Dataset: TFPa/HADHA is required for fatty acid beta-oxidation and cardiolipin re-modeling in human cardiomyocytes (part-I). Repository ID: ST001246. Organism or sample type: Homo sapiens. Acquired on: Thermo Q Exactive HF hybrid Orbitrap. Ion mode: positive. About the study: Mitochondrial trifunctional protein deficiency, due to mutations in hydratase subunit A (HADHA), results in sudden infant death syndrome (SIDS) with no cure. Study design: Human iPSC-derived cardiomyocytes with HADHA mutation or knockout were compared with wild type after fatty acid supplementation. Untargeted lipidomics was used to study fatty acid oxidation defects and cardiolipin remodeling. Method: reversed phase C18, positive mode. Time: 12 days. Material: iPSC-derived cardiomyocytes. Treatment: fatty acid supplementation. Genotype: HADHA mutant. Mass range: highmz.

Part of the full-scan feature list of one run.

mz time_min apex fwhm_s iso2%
1963.4037 6.25 7.6e4 7 93
1567.6236 6.25 7.5e4 3 -
1962.8965 6.25 7.1e4 7 -
1963.9243 6.25 6.3e4 2 106
1662.2436 6.25 6.3e4 2 -
1961.4202 6.25 6.2e4 4 -
1570.6359 6.25 6.2e4 2 -
1361.0486 6.25 5.9e4 3 -
1564.6218 6.25 5.7e4 3 -
1584.0898 6.25 5.6e4 4 -
1974.9082 6.25 5.5e4 3 89
1569.6528 6.25 5.3e4 6 -
1978.3924 6.25 5.1e4 2 -
1576.6409 6.25 4.6e4 4 -
1982.4226 6.25 4.4e4 2 -
1580.2481 6.25 4.2e4 2 -
1971.4217 6.26 6.6e4 2 91
1964.3967 6.26 5.2e4 7 -
1573.6416 6.26 4.9e4 7 -
1565.6500 6.26 4.9e4 5 -
1976.4095 6.26 4.6e4 4 -
1992.8892 6.26 4.1e4 1 -
1984.9133 6.26 4.1e4 3 -
1553.1716 6.27 2.6e5 5 -
1570.1127 6.27 2.5e5 2 -
1574.1515 6.27 1.9e5 4 -
1602.1874 6.27 1.7e5 3 -
1593.0930 6.27 1.4e5 2 -
1578.1322 6.27 1.1e5 2 -
1612.1257 6.27 1.0e5 3 62
1586.1028 6.27 8.7e4 3 95
1642.2039 6.27 7.7e4 3 85
1970.9238 6.27 6.1e4 4 -
1600.1456 6.27 6.1e4 1 -
1981.4279 6.27 5.2e4 2 -
1559.6339 6.27 5.1e4 2 -
1635.1069 6.27 4.8e4 2 -
1973.9328 6.27 4.6e4 4 -
1578.6455 6.27 4.6e4 5 -
1571.6199 6.27 4.3e4 2 -
1566.6299 6.27 4.0e4 3 -
1630.9792 6.27 4.0e4 5 -
1986.4200 6.27 3.9e4 1 -
1666.1942 6.27 3.7e4 2 -
1207.9994 6.27 2.0e5 3 33
1579.1163 6.27 1.0e5 2 -
1592.1054 6.27 9.0e4 2 -
1587.6338 6.27 4.9e4 2 -
1584.6386 6.27 4.9e4 2 -
1638.1544 6.27 4.7e4 3 -
1626.1961 6.27 4.6e4 3 -
1989.9191 6.27 4.0e4 2 86
1601.1158 6.28 4.8e4 2 -
1624.1712 6.28 1.3e5 3 -
1604.1432 6.28 7.7e4 2 -
1646.1397 6.28 6.8e4 2 43
1385.8641 6.28 6.0e4 3 -
1207.0550 6.28 4.7e4 3 -
1634.1026 6.28 4.7e4 3 -
1618.1201 6.28 4.6e4 2 -
1631.9817 6.28 3.8e4 5 -
1273.8537 6.29 5.2e4 4 37
1429.4750 6.29 4.5e4 4 -
1669.1283 6.29 4.2e4 3 -
1234.0133 6.29 8.9e4 3 38
1394.7860 6.31 3.6e4 3 -
1367.7682 6.31 1.4e5 3 60
1310.3111 6.31 9.7e4 2 -
1305.7996 6.31 7.2e4 4 -
1920.7536 6.31 7.0e4 2 -
1699.6096 6.31 6.5e4 3 -
1921.2493 6.31 6.4e4 2 -
1690.6182 6.31 5.5e4 3 -
1942.7333 6.31 5.4e4 2 -
1931.7480 6.31 5.2e4 2 43
1711.5956 6.31 5.0e4 3 -
1685.6094 6.31 5.0e4 3 -
1709.0984 6.31 4.9e4 2 -
1325.7776 6.31 4.8e4 2 -
1318.7569 6.31 4.3e4 2 -
1288.9110 6.31 4.3e4 3 -
1922.7539 6.31 4.2e4 2 -
1676.6088 6.31 4.1e4 3 -
1687.6026 6.31 3.8e4 2 -
1425.7255 6.31 3.8e4 1 68
1703.1065 6.31 3.7e4 3 -
1683.1016 6.31 3.7e4 3 -
1456.4868 6.31 3.7e4 3 -
1298.8190 6.32 1.0e5 2 -
1697.1077 6.32 5.2e4 3 -
1676.1016 6.32 4.6e4 4 -
1932.2399 6.32 4.1e4 2 -
1921.7546 6.33 6.3e4 2 -
1677.6215 6.33 5.7e4 2 -
1311.3162 6.33 5.3e4 2 -
1712.1017 6.33 4.9e4 3 -
1910.2620 6.33 4.4e4 2 -
1439.9716 6.33 4.3e4 4 -
1430.4911 6.33 4.3e4 3 -
1909.7621 6.33 4.2e4 2 -
